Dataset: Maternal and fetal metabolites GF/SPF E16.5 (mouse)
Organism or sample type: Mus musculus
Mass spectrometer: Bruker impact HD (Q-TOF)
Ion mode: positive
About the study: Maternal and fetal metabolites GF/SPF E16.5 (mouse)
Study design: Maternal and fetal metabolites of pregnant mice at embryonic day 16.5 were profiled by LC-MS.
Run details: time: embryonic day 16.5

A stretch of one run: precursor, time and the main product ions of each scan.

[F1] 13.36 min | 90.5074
77.9989 (350), 78.9992 (78), 82.9947 (25), 83.9942 (56), 86.9260 (32), 87.0045 (999), 87.9141 (23), 88.0049 (450), 88.0231 (96)

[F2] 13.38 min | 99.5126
74.9358 (69), 78.0018 (131), 78.9999 (84), 79.0190 (122), 86.8948 (58), 87.0042 (999), 88.0033 (444), 88.0237 (98), 89.0049 (60), 90.9487 (120), 96.0090 (588), 96.0550 (24), 97.0100 (362), 98.0077 (140)

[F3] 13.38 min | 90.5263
74.9365 (40), 74.9592 (60), 77.9992 (179), 78.9996 (127), 79.0181 (128), 82.9975 (38), 84.8997 (66), 86.9528 (31), 87.0046 (999), 87.0641 (32), 88.0040 (568), 88.0236 (103), 89.0028 (102)

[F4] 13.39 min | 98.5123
79.0220 (66), 82.9967 (96), 83.9980 (116), 87.0034 (999), 88.0042 (378), 88.9514 (81), 90.9481 (62), 96.0094 (567), 97.0114 (409)

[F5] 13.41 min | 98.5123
77.9993 (249), 78.9975 (57), 81.9374 (39), 87.0042 (999), 88.0071 (197), 88.9445 (48), 89.0030 (145), 89.9634 (41), 90.0115 (43), 94.9427 (66), 95.0303 (68), 96.0097 (374), 97.0085 (240)

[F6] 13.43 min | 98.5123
74.9370 (46), 77.9825 (62), 77.9987 (399), 78.9963 (100), 79.0204 (96), 82.0236 (25), 86.0022 (66), 87.0043 (999), 91.0078 (68), 95.0095 (57), 96.0093 (420), 97.0080 (164)

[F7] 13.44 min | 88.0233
77.0019 (263), 77.9998 (999), 82.9959 (141), 86.0061 (486)

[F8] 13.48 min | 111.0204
77.9992 (374), 82.9958 (23), 87.0043 (999), 88.0046 (127), 90.0073 (27), 96.0094 (237), 97.0092 (74), 97.0283 (27), 99.0137 (510), 99.9474 (72), 100.0136 (40), 105.0174 (24), 111.0191 (24)

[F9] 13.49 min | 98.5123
77.9991 (304), 82.9947 (28), 87.0045 (999), 88.0066 (77), 89.0114 (49), 90.0074 (90), 91.0072 (41), 92.9795 (48), 95.0307 (29), 96.0085 (291), 97.0086 (54)

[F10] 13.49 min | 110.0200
77.0009 (25), 77.9991 (330), 81.9981 (21), 82.9977 (45), 86.0067 (65), 87.0042 (999), 88.0056 (48), 90.0102 (44), 95.0105 (25), 96.0088 (392), 97.0012 (29), 98.0147 (68), 99.0130 (329), 99.9479 (24), 106.0130 (22), 108.0191 (27), 110.0195 (31)

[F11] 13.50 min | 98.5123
77.9993 (354), 82.9839 (44), 86.0066 (169), 87.0042 (999), 88.0237 (47), 89.0061 (67), 89.9672 (41), 90.8668 (33), 95.0057 (42), 96.0095 (489)

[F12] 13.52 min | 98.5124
76.9982 (24), 77.9991 (239), 79.0033 (36), 81.9577 (25), 82.9957 (25), 86.0057 (100), 87.0045 (999), 87.0732 (26), 89.9638 (22), 90.9466 (52), 95.0120 (61), 96.0088 (422), 97.0063 (28)

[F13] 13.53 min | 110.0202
77.9991 (371), 82.9986 (64), 86.0082 (63), 87.0043 (999), 88.0047 (21), 90.0070 (58), 96.0097 (269), 98.0130 (77), 99.0133 (365), 99.9480 (63), 108.0176 (30)

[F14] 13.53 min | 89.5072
77.9993 (233), 82.9967 (50), 86.0072 (96), 87.0047 (999), 88.0051 (26)

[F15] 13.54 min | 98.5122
77.9985 (374), 78.9974 (27), 80.0345 (30), 82.9986 (21), 86.0095 (72), 87.0048 (999), 88.0063 (61), 89.0184 (23), 89.9622 (60), 90.0075 (48), 94.9980 (26), 95.0133 (49), 96.0092 (334), 97.0094 (190)

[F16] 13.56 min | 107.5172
77.0027 (288), 82.0002 (288), 84.0156 (288), 85.8933 (254), 86.0063 (999), 87.0041 (330), 88.9609 (152), 93.0217 (279), 95.0112 (237), 97.9541 (330)

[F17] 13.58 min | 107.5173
77.0041 (270), 77.9988 (262), 86.0091 (581), 88.9523 (131), 89.0004 (279), 93.0586 (229), 95.0119 (999), 96.0181 (254), 97.9532 (172)

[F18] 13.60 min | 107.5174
77.0010 (440), 86.0068 (999), 86.9857 (152), 87.0040 (472), 88.9574 (130), 93.0205 (690), 95.0029 (136), 95.0159 (174), 96.0092 (195), 97.9313 (152), 98.9466 (98), 99.9492 (179)

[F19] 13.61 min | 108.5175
77.0018 (39), 77.9992 (256), 82.9969 (102), 86.0069 (134), 87.0038 (999), 95.0110 (43), 96.0101 (249), 98.0126 (25), 99.0127 (33), 99.9461 (61), 105.0155 (24)

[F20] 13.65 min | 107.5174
77.0022 (272), 77.9986 (164), 81.0135 (209), 83.0158 (152), 83.1068 (120), 84.0145 (202), 86.0065 (999), 87.0056 (240), 95.0117 (379), 97.9505 (480)

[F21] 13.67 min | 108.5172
77.0015 (64), 77.9993 (328), 82.9969 (89), 86.0067 (204), 87.0043 (999), 95.0120 (53), 96.0097 (295), 98.0161 (23), 99.9495 (47)

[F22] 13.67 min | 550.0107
115.9593 (523), 133.9683 (198), 185.9544 (82), 212.9125 (141), 247.9333 (105), 249.9061 (77), 265.2564 (82), 283.8560 (93), 340.2119 (77), 346.8275 (86), 355.8276 (102), 437.4771 (84), 457.2206 (96), 475.3046 (96), 482.8503 (112), 492.9183 (82), 497.2123 (80), 526.9915 (999), 527.4959 (505), 527.9852 (118), 538.5022 (232), 541.0314 (86)

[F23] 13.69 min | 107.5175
75.0120 (179), 76.9809 (256), 77.0017 (282), 80.0461 (135), 86.0058 (999), 87.0037 (160), 88.9526 (340), 93.0208 (391), 96.0026 (186), 97.9533 (166), 97.9897 (179), 104.0216 (218), 106.0109 (166)

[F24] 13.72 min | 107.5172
77.0019 (968), 84.0154 (843), 86.0094 (843), 87.0038 (937), 88.9500 (468), 93.0190 (999), 95.0102 (937), 98.0337 (937), 104.0246 (843)

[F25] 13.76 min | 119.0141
96.0113 (159), 97.0299 (77), 99.0130 (178), 107.0161 (144), 107.9461 (110), 108.0148 (999), 108.9165 (101), 112.9825 (207), 113.9651 (106), 114.9792 (173), 117.0122 (154), 119.0151 (202)

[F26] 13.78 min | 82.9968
77.9980 (999), 79.0186 (271), 80.0157 (326), 82.9953 (348)

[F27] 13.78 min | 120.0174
97.0147 (85), 97.9897 (63), 99.0111 (249), 99.9599 (35), 107.0286 (65), 107.9506 (48), 108.0148 (999), 109.0169 (121), 111.9707 (93), 112.9787 (128), 113.9617 (240), 114.0012 (52), 114.9621 (54), 114.9852 (106), 118.0131 (74)

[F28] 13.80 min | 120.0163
87.0045 (195), 88.9527 (79), 89.9633 (55), 96.0101 (156), 97.0294 (95), 99.0106 (144), 99.0351 (104), 105.9562 (73), 108.0153 (999), 109.0132 (202), 110.0207 (55), 111.9696 (272), 112.9799 (199), 113.9600 (58), 114.9771 (98)

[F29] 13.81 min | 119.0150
87.9664 (64), 89.9641 (162), 98.9976 (93), 99.0052 (103), 99.9613 (53), 107.0161 (66), 108.0158 (999), 110.0435 (45), 110.9757 (61), 112.0823 (93), 112.9799 (185), 113.9653 (122), 115.9694 (48), 117.0155 (111), 119.0124 (249)

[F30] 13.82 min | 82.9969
77.9990 (999)

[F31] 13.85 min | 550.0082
115.9614 (270), 131.9742 (47), 184.9459 (35), 229.9192 (57), 246.9293 (34), 250.9113 (61), 299.9285 (51), 321.9251 (69), 417.8495 (37), 434.2570 (34), 460.8064 (35), 471.5029 (34), 487.0928 (35), 515.4824 (44), 525.9979 (91), 526.5034 (41), 526.9912 (999), 527.4931 (165), 527.9998 (111), 528.5092 (38), 538.5026 (120), 539.0135 (37)

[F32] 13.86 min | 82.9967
74.9988 (329), 77.0166 (392), 77.9997 (999), 79.0200 (253), 82.9989 (506)

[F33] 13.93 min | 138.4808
79.0242 (103), 90.9464 (171), 97.9665 (122), 98.9753 (340), 99.9489 (999), 100.9431 (150), 108.9577 (49), 109.9429 (109), 114.9703 (54), 115.9460 (90), 116.9272 (60), 116.9852 (128), 118.9498 (60), 120.9955 (125), 125.9370 (68), 125.9587 (117), 126.0344 (76), 126.9712 (133), 127.0010 (33), 128.0225 (71), 128.9498 (87), 134.9960 (82)

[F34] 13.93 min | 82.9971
76.5177 (363), 77.9757 (182), 77.9989 (999), 79.5177 (484)

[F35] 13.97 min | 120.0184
79.0188 (112), 87.0043 (101), 88.9557 (108), 92.0025 (101), 96.0099 (217), 97.0081 (70), 97.9529 (182), 99.0112 (302), 99.9482 (85), 106.9374 (101), 108.0154 (999), 108.9144 (93), 109.0097 (74), 111.9673 (643), 112.9769 (275), 113.9627 (619), 114.0233 (116), 114.9597 (155), 117.0180 (325), 118.0116 (120), 118.0863 (81)

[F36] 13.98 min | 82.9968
75.9974 (366), 77.9998 (999)

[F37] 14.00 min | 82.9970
75.4966 (999)

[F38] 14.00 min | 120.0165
77.9997 (65), 87.8801 (95), 89.9680 (89), 96.0098 (165), 97.0112 (79), 98.9462 (54), 99.0094 (192), 99.0302 (68), 106.0234 (70), 108.0153 (999), 109.0158 (135), 111.9686 (276), 112.9802 (49), 113.9630 (769), 114.8823 (46), 116.9754 (46), 118.0144 (314)

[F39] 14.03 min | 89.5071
77.9987 (196), 82.9963 (43), 86.0067 (80), 87.0042 (999), 88.0043 (30)

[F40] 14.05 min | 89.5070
77.9993 (278), 82.9976 (29), 86.0066 (106), 87.0043 (999)

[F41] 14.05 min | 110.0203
77.9992 (370), 82.9979 (78), 86.0065 (68), 87.0043 (999), 88.0052 (21), 90.0097 (49), 96.0094 (363), 97.0109 (51), 98.0149 (92), 99.0136 (328), 99.9490 (58), 110.0197 (26)

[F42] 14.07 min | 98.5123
77.0023 (33), 77.9991 (278), 81.0724 (45), 82.9963 (91), 86.0075 (62), 87.0038 (999), 87.0319 (29), 88.0054 (47), 90.0087 (62), 90.9479 (41), 94.0080 (34), 95.9623 (29), 96.0093 (344), 97.0095 (27)

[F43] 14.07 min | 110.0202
77.9992 (266), 82.9977 (80), 86.0056 (34), 87.0046 (999), 88.0054 (25), 90.0068 (45), 96.0098 (274), 98.0139 (77), 99.0131 (331), 99.9487 (48), 110.0183 (30)

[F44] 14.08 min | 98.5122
76.9987 (23), 77.9790 (35), 77.9994 (227), 79.0006 (30), 82.9969 (64), 85.9902 (38), 86.0083 (81), 86.9614 (30), 87.0037 (999), 88.0041 (47), 90.9468 (64), 95.0127 (23), 96.0087 (497), 97.0021 (70)

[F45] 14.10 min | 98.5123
77.9985 (141), 82.9954 (66), 86.0083 (48), 87.0041 (999), 88.9508 (51), 90.0081 (48), 95.0128 (23), 96.0090 (321)

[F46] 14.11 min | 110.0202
77.9991 (383), 82.9973 (68), 86.0064 (63), 87.0048 (999), 88.0058 (30), 89.0080 (32), 90.0066 (38), 96.0091 (339), 96.9998 (36), 98.0236 (30), 99.0140 (220), 99.9469 (99), 100.0132 (28), 110.0215 (45)

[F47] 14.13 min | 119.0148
84.9530 (305), 85.9434 (250), 88.0072 (430), 94.9446 (500), 97.0138 (388), 99.0073 (374), 104.9359 (278), 107.0174 (472), 108.0144 (999), 111.9672 (278), 113.9630 (222), 117.0432 (513)

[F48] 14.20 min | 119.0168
76.9990 (507), 77.9960 (415), 97.0138 (538), 99.0084 (722), 100.0077 (492), 103.9518 (369), 108.0184 (415), 112.0830 (323), 113.9627 (999), 117.0142 (492), 119.0158 (569)

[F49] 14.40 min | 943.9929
249.0428 (112), 430.1925 (100), 478.6718 (96), 525.3680 (108), 561.7519 (104), 566.1982 (88), 580.7634 (84), 587.2338 (128), 617.6011 (100), 650.7808 (84), 653.3943 (128), 662.9174 (120), 695.3605 (104), 705.8251 (88), 731.8129 (108), 746.7155 (100), 769.2581 (96), 804.7018 (100), 882.4873 (100), 941.3055 (148), 941.4995 (128), 943.9893 (999)

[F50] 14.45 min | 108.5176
77.9999 (969), 83.0994 (272), 86.0104 (348), 87.0050 (999), 99.9492 (439)

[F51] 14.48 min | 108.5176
87.0043 (999), 96.0088 (317), 97.0094 (326), 99.9480 (168), 105.0203 (218), 106.0991 (148)

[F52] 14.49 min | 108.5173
87.0036 (108), 87.8341 (85), 97.4071 (96), 97.4728 (62), 97.5149 (112), 97.6764 (69), 97.9480 (123), 98.4643 (54), 98.5123 (999), 105.5147 (131), 106.5394 (127)

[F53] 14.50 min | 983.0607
187.9409 (52), 270.9180 (56), 321.8947 (52), 458.1635 (69), 577.5086 (58), 651.1798 (58), 655.9643 (56), 657.9742 (60), 674.6337 (56), 678.9843 (58), 708.3680 (58), 779.8586 (58), 789.9876 (138), 826.0472 (62), 842.1252 (54), 848.3003 (67), 856.1721 (54), 921.8074 (82), 921.9047 (60), 922.0086 (999), 922.5756 (60), 923.0109 (306)

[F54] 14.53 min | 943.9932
377.2411 (171), 442.7680 (92), 469.6765 (113), 535.4393 (105), 565.7475 (96), 571.6747 (88), 573.8511 (100), 608.3938 (105), 647.9536 (138), 651.8100 (100), 665.6651 (100), 666.3047 (142), 677.9730 (79), 680.6965 (121), 775.4415 (105), 783.8634 (79), 807.2723 (121), 808.0073 (88), 810.2947 (109), 843.1099 (105), 897.5951 (105), 943.9908 (999)

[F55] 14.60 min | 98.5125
77.0005 (373), 86.0051 (373), 87.0067 (999)

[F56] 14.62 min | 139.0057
79.0202 (85), 85.9451 (72), 95.9756 (65), 96.9947 (59), 98.9760 (999), 99.9773 (44), 109.9695 (75), 115.9974 (72), 116.9510 (90), 116.9832 (374), 120.9734 (77), 120.9974 (297), 121.9974 (49), 125.9661 (67), 126.9415 (83), 126.9745 (70), 130.9619 (62), 134.9933 (75), 139.0026 (137)

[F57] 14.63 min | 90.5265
77.9978 (226), 85.6872 (47), 87.0047 (999), 87.5055 (150), 87.6910 (130)

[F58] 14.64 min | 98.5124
87.0038 (999), 88.0036 (462), 95.0145 (552), 96.0005 (388)

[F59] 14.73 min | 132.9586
86.0958 (377), 87.1017 (102), 90.9461 (99), 112.0273 (126), 113.9604 (87), 115.9484 (57), 121.9652 (45), 127.0217 (108), 132.9579 (999)

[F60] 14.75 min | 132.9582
86.0969 (632), 90.9051 (108), 95.0186 (198), 109.0958 (66), 132.9609 (999)

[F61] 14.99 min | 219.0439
74.9328 (56), 85.0269 (63), 98.9753 (999), 99.9791 (84), 115.0074 (65), 116.0591 (54), 116.9871 (290), 132.9613 (123), 134.9863 (61), 149.0211 (108), 158.9954 (221), 162.0362 (54), 167.9644 (74), 173.9881 (65), 174.9861 (56), 175.9661 (76), 177.9777 (71), 192.9984 (56), 194.0466 (74), 205.1978 (58), 217.0057 (54), 217.1003 (262)

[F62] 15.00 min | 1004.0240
289.3469 (200), 306.8843 (107), 345.9476 (166), 483.6948 (171), 493.8032 (88), 503.5431 (112), 511.1831 (117), 549.7239 (136), 569.3884 (97), 581.7569 (88), 626.6940 (117), 756.8478 (127), 790.8866 (161), 794.0169 (102), 804.1119 (93), 806.7574 (151), 823.7371 (107), 849.0862 (112), 927.4826 (93), 943.9993 (999), 944.9092 (93), 944.9904 (370)

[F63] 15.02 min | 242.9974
89.9421 (99), 98.9751 (999), 116.9845 (125), 139.9997 (115), 143.0200 (87), 150.9624 (89), 155.0582 (75), 155.9755 (176), 156.9786 (110), 158.0136 (179), 158.9674 (78), 158.9966 (411), 159.9094 (80), 175.9760 (73), 177.0087 (237), 177.9614 (160), 180.0155 (80), 181.0154 (80), 195.0200 (167), 200.9878 (127), 220.8930 (71), 242.9950 (85)
